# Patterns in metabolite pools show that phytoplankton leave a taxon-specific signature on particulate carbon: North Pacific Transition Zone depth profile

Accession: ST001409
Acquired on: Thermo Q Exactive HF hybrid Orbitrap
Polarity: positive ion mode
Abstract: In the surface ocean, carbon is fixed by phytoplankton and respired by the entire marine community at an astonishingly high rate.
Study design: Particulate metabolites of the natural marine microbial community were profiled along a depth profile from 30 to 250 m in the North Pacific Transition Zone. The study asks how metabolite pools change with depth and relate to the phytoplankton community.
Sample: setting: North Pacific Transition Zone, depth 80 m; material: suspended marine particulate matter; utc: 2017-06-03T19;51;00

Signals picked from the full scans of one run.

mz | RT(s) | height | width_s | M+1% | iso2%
146.081 | 550 | 8.3e4 | 28 | - | -
239.957 | 550 | 8.0e4 | 14 | - | -
179.093 | 550 | 6.1e4 | 28 | - | -
132.077 | 550 | 6.0e4 | 22 | - | -
237.959 | 550 | 5.5e4 | 5 | - | -
137.082 | 550 | 5.3e4 | 24 | - | -
60.056 | 550 | 5.0e4 | 119 | - | -
141.102 | 550 | 5.0e4 | 70 | - | -
104.107 | 550 | 5.0e4 | 96 | - | -
102.075 | 550 | 4.9e4 | 18 | - | -
117.102 | 550 | 4.8e4 | 9 | - | -
270.148 | 550 | 4.4e4 | 23 | - | -
251.985 | 550 | 4.0e4 | 74 | - | -
136.062 | 550 | 3.9e4 | 12 | - | -
196.108 | 550 | 3.6e4 | 42 | - | -
135.076 | 550 | 3.4e4 | 9 | - | -
185.092 | 550 | 3.3e4 | 12 | - | -
203.036 | 550 | 3.2e4 | 17 | - | -
211.144 | 550 | 3.2e4 | 20 | - | -
223.977 | 551 | 1.4e5 | 131 | - | -
115.061 | 551 | 4.7e4 | 7 | - | -
269.011 | 551 | 4.7e4 | 31 | - | -
123.055 | 551 | 4.4e4 | 36 | - | -
311.020 | 551 | 4.3e4 | 15 | - | -
198.113 | 551 | 3.4e4 | 39 | - | -
83.015 | 551 | 3.2e4 | 22 | - | -
240.023 | 551 | 1.0e5 | 44 | - | -
289.084 | 551 | 4.4e4 | 12 | - | -
231.124 | 551 | 4.0e4 | 41 | - | -
256.263 | 551 | 3.9e4 | 18 | - | -
242.021 | 552 | 5.8e4 | 68 | - | -
222.149 | 552 | 3.7e4 | 52 | - | -
332.186 | 552 | 3.4e4 | 7 | - | -
95.086 | 553 | 4.2e4 | 107 | - | -
198.997 | 554 | 7.6e4 | 36 | - | -
192.123 | 554 | 4.7e4 | 19 | - | -
447.692 | 554 | 4.4e4 | 34 | - | -
331.094 | 554 | 3.4e4 | 16 | - | -
311.068 | 555 | 1.3e5 | 58 | - | -
189.087 | 555 | 6.5e4 | 9 | - | -
130.050 | 555 | 5.4e4 | 14 | - | -
161.038 | 555 | 3.3e4 | 21 | - | -
157.042 | 555 | 3.1e4 | 7 | - | -
198.089 | 556 | 1.2e5 | 23 | - | -
138.091 | 556 | 3.7e4 | 18 | - | -
126.055 | 556 | 3.4e4 | 17 | - | -
165.077 | 556 | 3.2e4 | 12 | - | -
186.113 | 557 | 8.8e4 | 23 | - | -
184.133 | 557 | 4.3e4 | 25 | - | -
287.068 | 558 | 4.2e4 | 45 | - | -
130.106 | 558 | 3.8e4 | 19 | - | -
156.102 | 560 | 1.8e5 | 17 | - | -
160.133 | 560 | 1.5e5 | 14 | - | -
168.044 | 560 | 7.2e4 | 47 | - | -
167.047 | 560 | 5.1e4 | 46 | - | -
172.097 | 560 | 3.7e4 | 33 | - | -
107.049 | 560 | 3.1e4 | 31 | - | -
105.045 | 560 | 3.1e4 | 7 | - | -
312.069 | 561 | 3.6e4 | 15 | - | -
185.034 | 561 | 3.3e4 | 16 | - | -
121.040 | 563 | 7.2e4 | 11 | - | -
183.037 | 563 | 6.7e4 | 16 | - | -
152.074 | 563 | 5.3e4 | 18 | - | -
356.279 | 563 | 5.3e4 | 199 | - | -
200.994 | 563 | 4.4e4 | 34 | - | -
303.155 | 563 | 3.8e4 | 16 | - | -
159.113 | 563 | 3.2e4 | 42 | - | -
182.094 | 564 | 1.5e5 | 11 | - | -
325.041 | 564 | 1.2e5 | 42 | - | -
115.095 | 564 | 3.3e4 | 35 | - | -
190.050 | 564 | 3.2e4 | 15 | - | -
167.118 | 565 | 3.1e4 | 18 | - | -
323.044 | 566 | 1.2e5 | 52 | - | -
272.091 | 566 | 3.5e4 | 38 | - | -
210.112 | 566 | 3.3e4 | 16 | - | -
117.102 | 566 | 3.2e4 | 26 | - | -
172.133 | 567 | 9.0e4 | 32 | - | -
93.045 | 567 | 4.2e4 | 24 | - | -
161.033 | 568 | 7.6e4 | 50 | - | -
198.965 | 568 | 6.7e4 | 87 | - | -
759.013 | 568 | 3.7e4 | 16 | - | -
755.019 | 568 | 3.4e4 | 21 | - | -
214.064 | 568 | 3.4e4 | 11 | - | -
124.118 | 569 | 8.0e4 | 6 | - | -
257.990 | 569 | 7.9e4 | 57 | - | -
121.102 | 569 | 6.5e4 | 9 | - | -
136.022 | 569 | 4.8e4 | 129 | - | -
223.116 | 569 | 3.4e4 | 22 | - | -
313.065 | 570 | 7.4e4 | 47 | - | -
113.035 | 570 | 6.0e4 | 18 | - | -
152.118 | 570 | 3.6e4 | 51 | - | -
206.987 | 570 | 3.3e4 | 5 | - | -
176.092 | 571 | 6.5e4 | 19 | - | -
132.182 | 571 | 4.8e4 | 4 | - | -
757.017 | 571 | 4.2e4 | 27 | - | -
131.711 | 571 | 4.0e4 | 8 | - | -
212.258 | 571 | 3.8e4 | 4 | - | -
224.128 | 572 | 1.8e5 | 74 | - | -
259.987 | 572 | 7.2e4 | 14 | - | -
177.113 | 572 | 3.4e4 | 30 | - | -
151.042 | 572 | 9.9e4 | 27 | - | -
408.175 | 572 | 9.0e4 | 9 | - | -
167.089 | 572 | 7.7e4 | 19 | - | -
327.200 | 572 | 6.8e4 | 25 | - | -
180.102 | 573 | 1.1e5 | 14 | - | -
173.092 | 573 | 3.7e4 | 10 | - | -
161.100 | 574 | 4.5e4 | 12 | - | -
175.087 | 574 | 3.8e4 | 40 | - | -
232.119 | 574 | 3.3e4 | 14 | - | -
193.109 | 574 | 3.1e4 | 7 | - | -
203.043 | 575 | 3.8e4 | 12 | - | -
105.045 | 575 | 3.8e4 | 7 | - | -
249.185 | 576 | 3.9e4 | 31 | - | -
188.147 | 578 | 3.6e4 | 15 | - | -
303.903 | 578 | 3.5e4 | 7 | - | -
199.014 | 578 | 3.3e4 | 26 | - | -
148.043 | 579 | 1.5e5 | 20 | - | -
214.127 | 579 | 4.6e4 | 138 | - | -
111.039 | 579 | 3.9e4 | 14 | - | -
115.060 | 580 | 6.3e4 | 10 | - | -
172.181 | 581 | 1.7e5 | 54 | - | -
163.030 | 581 | 3.4e4 | 38 | - | -
82.538 | 582 | 4.1e4 | 15 | - | -
136.076 | 582 | 6.4e4 | 49 | - | -
174.988 | 582 | 3.2e4 | 10 | - | -
200.962 | 583 | 4.8e4 | 82 | - | -
213.094 | 584 | 1.8e5 | 8 | - | -
258.990 | 584 | 4.3e4 | 21 | - | -
228.207 | 584 | 3.2e4 | 10 | - | -
190.107 | 585 | 1.5e5 | 31 | - | -
195.121 | 585 | 7.7e4 | 104 | - | -
114.055 | 585 | 4.5e4 | 16 | - | -
288.290 | 585 | 4.3e4 | 26 | - | -
759.090 | 585 | 3.9e4 | 28 | - | -
135.101 | 585 | 3.5e4 | 27 | - | -
122.060 | 585 | 3.4e4 | 5 | - | -
134.643 | 586 | 4.7e4 | 8 | - | -
131.711 | 586 | 4.7e4 | 12 | - | -
132.495 | 586 | 4.6e4 | 25 | - | -
135.453 | 586 | 4.2e4 | 4 | - | -
133.099 | 587 | 1.6e5 | 12 | - | -
199.181 | 587 | 4.7e4 | 54 | - | -
137.054 | 587 | 4.6e4 | 6 | - | -
192.113 | 588 | 3.1e4 | 10 | - | -
126.091 | 589 | 3.8e4 | 8 | - | -
260.088 | 591 | 5.1e4 | 7 | - | -
578.274 | 591 | 4.3e4 | 17 | - | -
127.050 | 592 | 1.7e5 | 12 | - | -
192.138 | 592 | 6.8e4 | 25 | - | -
228.123 | 592 | 3.1e4 | 4 | - | -
757.092 | 593 | 4.6e4 | 39 | - | -
131.163 | 594 | 3.9e4 | 9 | - | -
757.017 | 594 | 3.6e4 | 16 | - | -
182.059 | 594 | 9.3e4 | 10 | - | -
161.100 | 594 | 3.9e4 | 13 | - | -
548.066 | 594 | 3.4e4 | 7 | - | -
100.025 | 594 | 3.2e4 | 8 | - | -
606.561 | 595 | 3.9e4 | 6 | - | -
182.987 | 595 | 3.7e4 | 8 | - | -
185.034 | 597 | 4.9e4 | 45 | - | -
193.109 | 597 | 3.2e4 | 17 | - | -
213.094 | 599 | 1.4e5 | 17 | - | -
267.927 | 599 | 3.7e4 | 11 | - | -
134.071 | 600 | 3.9e4 | 7 | - | -
177.113 | 600 | 3.2e4 | 18 | - | -
137.071 | 601 | 3.1e4 | 11 | - | -
227.498 | 602 | 6.7e4 | 44 | - | -
722.016 | 602 | 5.4e4 | 34 | - | -
149.060 | 602 | 3.8e4 | 17 | - | -
718.022 | 603 | 7.9e4 | 80 | - | -
716.025 | 603 | 6.7e4 | 48 | - | -
263.932 | 603 | 4.0e4 | 21 | - | -
134.643 | 604 | 5.4e4 | 11 | - | -
135.453 | 604 | 4.7e4 | 9 | - | -
114.055 | 604 | 4.2e4 | 12 | - | -
63.027 | 605 | 1.8e5 | 9 | - | -
179.074 | 605 | 1.1e5 | 9 | - | -
755.096 | 605 | 4.6e4 | 26 | - | -
174.112 | 606 | 1.0e5 | 30 | - | -
115.059 | 606 | 8.0e4 | 8 | - | -
167.047 | 606 | 3.7e4 | 13 | - | -
288.290 | 606 | 4.1e4 | 11 | - | -
196.067 | 607 | 3.4e4 | 5 | - | -
176.128 | 608 | 8.6e4 | 14 | - | -
343.041 | 608 | 3.2e4 | 5 | - | -
292.927 | 609 | 3.9e4 | 40 | - | -
725.049 | 609 | 3.9e4 | 11 | - | -
313.883 | 609 | 3.3e4 | 21 | - | -
174.995 | 609 | 3.2e4 | 7 | - | -
498.059 | 610 | 5.0e4 | 12 | - | -
217.107 | 610 | 3.7e4 | 7 | - | -
152.118 | 611 | 8.1e4 | 6 | - | -
140.118 | 611 | 7.5e4 | 6 | - | -
170.129 | 611 | 6.6e4 | 4 | - | -
126.077 | 611 | 6.5e4 | 11 | - | -
141.102 | 611 | 4.7e4 | 7 | - | -
145.986 | 611 | 4.6e4 | 23 | - | -
162.103 | 611 | 4.4e4 | 28 | - | -
199.005 | 611 | 4.2e4 | 10 | - | -
447.691 | 611 | 3.6e4 | 10 | - | -
361.506 | 614 | 5.2e4 | 16 | - | -
165.064 | 615 | 3.9e4 | 31 | - | -
91.055 | 617 | 7.1e4 | 37 | - | -
577.564 | 617 | 3.7e4 | 12 | - | -
198.997 | 617 | 3.2e4 | 12 | - | -
168.069 | 617 | 2.5e5 | 14 | - | -
117.066 | 617 | 2.4e5 | 4 | - | -
127.087 | 617 | 2.3e5 | 4 | - | -
118.123 | 617 | 2.1e5 | 179 | - | -
144.113 | 617 | 2.1e5 | 5 | - | -
88.064 | 617 | 1.9e5 | 74 | - | -
71.061 | 617 | 1.7e5 | 4 | - | -
131.082 | 617 | 1.5e5 | 4 | - | -
70.066 | 617 | 1.5e5 | 4 | - | -
154.097 | 617 | 1.4e5 | 4 | - | -
99.092 | 617 | 1.3e5 | 5 | - | -
168.113 | 617 | 1.3e5 | 6 | - | -
105.091 | 617 | 1.1e5 | 45 | - | -
166.086 | 617 | 1.1e5 | 7 | - | -
234.077 | 617 | 6.5e4 | 17 | - | -
161.092 | 617 | 6.1e4 | 29 | - | -
211.300 | 617 | 5.9e4 | 13 | - | -
116.071 | 617 | 5.6e4 | 5 | - | -
86.072 | 617 | 5.6e4 | 15 | - | -
134.118 | 617 | 4.9e4 | 27 | - | -
196.067 | 617 | 4.7e4 | 23 | - | -
187.108 | 617 | 4.6e4 | 17 | - | -
150.112 | 617 | 3.9e4 | 12 | - | -
228.069 | 617 | 3.9e4 | 14 | - | -
180.113 | 617 | 3.7e4 | 10 | - | -
82.066 | 617 | 3.7e4 | 5 | - | -
212.895 | 618 | 6.0e4 | 15 | - | -
181.031 | 618 | 3.4e4 | 10 | - | -
323.044 | 619 | 1.2e5 | 15 | - | -
246.097 | 619 | 8.8e4 | 9 | - | -
313.065 | 619 | 6.4e4 | 19 | - | -
229.122 | 619 | 5.5e4 | 21 | - | -
276.093 | 619 | 4.5e4 | 12 | - | -
227.500 | 619 | 4.4e4 | 7 | - | -
325.041 | 620 | 8.2e4 | 22 | - | -
277.088 | 620 | 3.8e4 | 17 | - | -
335.128 | 620 | 3.3e4 | 10 | - | -
192.138 | 620 | 3.2e4 | 8 | - | -
131.070 | 621 | 1.1e5 | 7 | - | -
220.961 | 621 | 4.6e4 | 16 | - | -
362.555 | 621 | 4.3e4 | 4 | - | -
115.060 | 622 | 8.1e4 | 9 | - | -
195.076 | 623 | 1.6e5 | 7 | - | -
272.134 | 624 | 5.9e4 | 8 | - | -
143.064 | 624 | 3.3e4 | 15 | - | -
124.076 | 624 | 3.2e4 | 10 | - | -
159.076 | 625 | 1.4e5 | 10 | - | -
147.100 | 625 | 9.6e4 | 31 | - | -
189.123 | 625 | 7.9e4 | 7 | - | -
134.071 | 626 | 3.2e4 | 9 | - | -
108.081 | 627 | 3.5e4 | 5 | - | -
91.030 | 627 | 3.5e4 | 15 | - | -
89.071 | 627 | 3.2e4 | 10 | - | -
576.565 | 628 | 5.6e4 | 38 | - | -
558.051 | 628 | 1.5e5 | 48 | - | -
716.026 | 628 | 4.9e4 | 6 | - | -
136.022 | 628 | 4.6e4 | 11 | - | -
446.552 | 628 | 4.1e4 | 13 | - | -
163.133 | 628 | 3.2e4 | 7 | - | -
249.185 | 629 | 4.0e4 | 39 | - | -
242.222 | 630 | 1.5e5 | 14 | - | -
96.056 | 630 | 3.6e4 | 20 | - | -
557.551 | 630 | 3.1e4 | 11 | - | -
157.170 | 631 | 2.1e5 | 24 | 15 | -
158.118 | 631 | 1.5e5 | 8 | - | -
469.560 | 631 | 5.6e4 | 41 | - | -
737.569 | 631 | 3.8e4 | 6 | - | -
163.075 | 631 | 3.2e4 | 7 | - | -
528.551 | 631 | 3.2e4 | 6 | - | -
134.081 | 632 | 2.0e5 | 14 | - | -
720.020 | 632 | 8.1e4 | 11 | - | -
145.061 | 633 | 1.2e5 | 10 | - | -
757.092 | 633 | 3.7e4 | 9 | - | -
420.051 | 633 | 3.4e4 | 12 | - | -
218.964 | 633 | 3.2e4 | 10 | - | -
286.045 | 634 | 5.3e4 | 29 | - | -
609.555 | 634 | 3.7e4 | 16 | - | -
96.064 | 634 | 3.3e4 | 9 | - | -
653.023 | 635 | 4.5e4 | 11 | - | -
90.055 | 636 | 1.9e5 | 8 | - | -
148.097 | 636 | 5.1e4 | 21 | - | -
89.110 | 636 | 4.5e4 | 13 | - | -
475.551 | 637 | 5.7e4 | 36 | - | -
659.063 | 637 | 4.4e4 | 17 | - | -
189.076 | 638 | 6.0e4 | 12 | - | -
208.133 | 638 | 4.6e4 | 8 | - | -
656.069 | 639 | 1.5e5 | 48 | - | -
605.562 | 639 | 8.4e4 | 39 | - | -
227.497 | 639 | 5.2e4 | 20 | - | -
315.542 | 639 | 4.3e4 | 27 | - | -
194.070 | 639 | 3.4e4 | 33 | - | -
167.068 | 639 | 3.3e4 | 8 | - | -
223.192 | 639 | 6.2e4 | 10 | - | -
228.207 | 639 | 4.2e4 | 8 | - | -
122.097 | 639 | 4.0e4 | 35 | - | -
146.117 | 640 | 1.9e5 | 6 | - | -
155.081 | 640 | 1.7e5 | 5 | - | -
232.044 | 640 | 1.1e5 | 56 | - | -
189.123 | 640 | 5.8e4 | 8 | - | -
725.049 | 640 | 5.6e4 | 37 | - | -
169.072 | 640 | 4.7e4 | 7 | - | -
152.118 | 640 | 4.6e4 | 8 | - | -
167.093 | 640 | 4.4e4 | 11 | - | -
86.072 | 640 | 4.1e4 | 7 | - | -
145.076 | 640 | 4.0e4 | 7 | - | -
164.118 | 640 | 3.4e4 | 10 | - | -
314.544 | 641 | 1.1e5 | 36 | - | -
604.015 | 641 | 7.0e4 | 28 | - | -
136.022 | 641 | 3.7e4 | 17 | - | -
104.071 | 642 | 2.4e5 | 17 | - | -
192.123 | 642 | 2.0e5 | 9 | - | -
143.154 | 642 | 1.4e5 | 12 | - | -
577.563 | 642 | 7.9e4 | 20 | - | -
419.052 | 642 | 4.5e4 | 40 | - | -
97.992 | 642 | 3.7e4 | 9 | - | -
526.557 | 643 | 1.1e5 | 30 | - | -
527.556 | 643 | 6.6e4 | 11 | - | -
164.092 | 643 | 5.0e4 | 8 | - | -
166.053 | 643 | 3.6e4 | 6 | - | -
130.123 | 644 | 1.3e5 | 13 | - | -
259.129 | 644 | 6.7e4 | 6 | - | -
868.081 | 644 | 6.0e4 | 40 | - | -
221.128 | 644 | 5.4e4 | 13 | - | -
195.121 | 644 | 4.5e4 | 6 | - | -
600.520 | 644 | 3.7e4 | 20 | - | -
472.555 | 645 | 1.8e5 | 44 | - | -
664.058 | 646 | 1.1e5 | 50 | - | -
396.045 | 646 | 4.3e4 | 8 | - | -
557.551 | 646 | 3.6e4 | 8 | - | -
74.033 | 646 | 3.2e4 | 7 | - | -
341.045 | 647 | 2.2e5 | 51 | - | -
443.058 | 647 | 1.8e5 | 46 | - | -
579.560 | 647 | 1.1e5 | 18 | - | -
825.064 | 647 | 8.2e4 | 27 | - | -
523.561 | 647 | 7.1e4 | 12 | - | -
362.554 | 647 | 4.1e4 | 7 | - | -
313.545 | 648 | 2.1e5 | 43 | - | -
473.554 | 648 | 1.8e5 | 32 | - | -
817.077 | 648 | 1.2e5 | 48 | - | -
601.069 | 648 | 4.7e4 | 42 | - | -
346.038 | 648 | 4.4e4 | 5 | - | -
765.020 | 648 | 4.3e4 | 6 | - | -
214.191 | 648 | 3.1e4 | 6 | - | -
421.549 | 649 | 2.4e5 | 41 | 41 | -
446.552 | 649 | 5.5e4 | 14 | - | -
394.048 | 650 | 1.3e5 | 41 | - | -
368.546 | 650 | 7.6e4 | 24 | - | -
173.092 | 650 | 5.7e4 | 8 | - | -
791.571 | 650 | 4.0e4 | 24 | - | -
162.043 | 650 | 3.5e4 | 6 | - | -
344.041 | 651 | 2.2e5 | 61 | - | -
712.568 | 651 | 2.2e5 | 44 | - | -
310.550 | 651 | 2.2e5 | 47 | - | -
555.555 | 651 | 1.3e5 | 43 | - | -
470.558 | 651 | 1.2e5 | 19 | - | -
607.559 | 651 | 8.6e4 | 15 | - | -
343.042 | 651 | 5.8e4 | 39 | - | -
234.041 | 651 | 5.3e4 | 63 | - | -
172.108 | 651 | 4.5e4 | 10 | - | -
445.554 | 651 | 4.3e4 | 23 | - | -
601.518 | 651 | 4.0e4 | 9 | - | -
878.068 | 652 | 2.4e5 | 31 | 53 | -
874.572 | 652 | 2.0e5 | 6 | 77 | 49
416.556 | 652 | 1.9e5 | 43 | - | -
551.561 | 652 | 1.8e5 | 46 | - | -
711.569 | 652 | 1.8e5 | 37 | - | -
471.556 | 652 | 1.6e5 | 42 | - | -
819.073 | 652 | 1.6e5 | 41 | - | -
869.080 | 652 | 1.5e5 | 35 | - | -
823.066 | 652 | 1.2e5 | 43 | - | -
716.562 | 652 | 1.2e5 | 33 | - | -
525.559 | 652 | 1.2e5 | 17 | - | -
580.559 | 652 | 1.2e5 | 11 | - | -
474.552 | 652 | 1.0e5 | 37 | - | -
871.577 | 652 | 9.8e4 | 15 | - | -
129.139 | 652 | 9.2e4 | 5 | - | -
606.560 | 652 | 9.1e4 | 18 | - | -
548.066 | 652 | 8.7e4 | 25 | - | -
722.051 | 652 | 7.5e4 | 47 | - | -
602.067 | 652 | 7.1e4 | 30 | - | -
741.565 | 652 | 6.7e4 | 20 | - | -
815.078 | 652 | 5.7e4 | 34 | - | -
870.578 | 652 | 5.6e4 | 32 | - | -
559.050 | 652 | 5.3e4 | 13 | - | -
227.499 | 652 | 5.3e4 | 47 | - | -
421.049 | 652 | 4.7e4 | 15 | - | -
413.510 | 652 | 4.1e4 | 14 | - | -
180.038 | 652 | 3.4e4 | 16 | - | -
662.061 | 652 | 2.4e5 | 44 | - | -
392.051 | 652 | 2.1e5 | 31 | - | -
269.125 | 652 | 1.7e5 | 4 | - | -
873.574 | 652 | 1.4e5 | 40 | - | -
578.561 | 652 | 1.2e5 | 15 | - | -
581.556 | 652 | 1.1e5 | 6 | 49 | -
158.129 | 652 | 9.8e4 | 5 | - | -
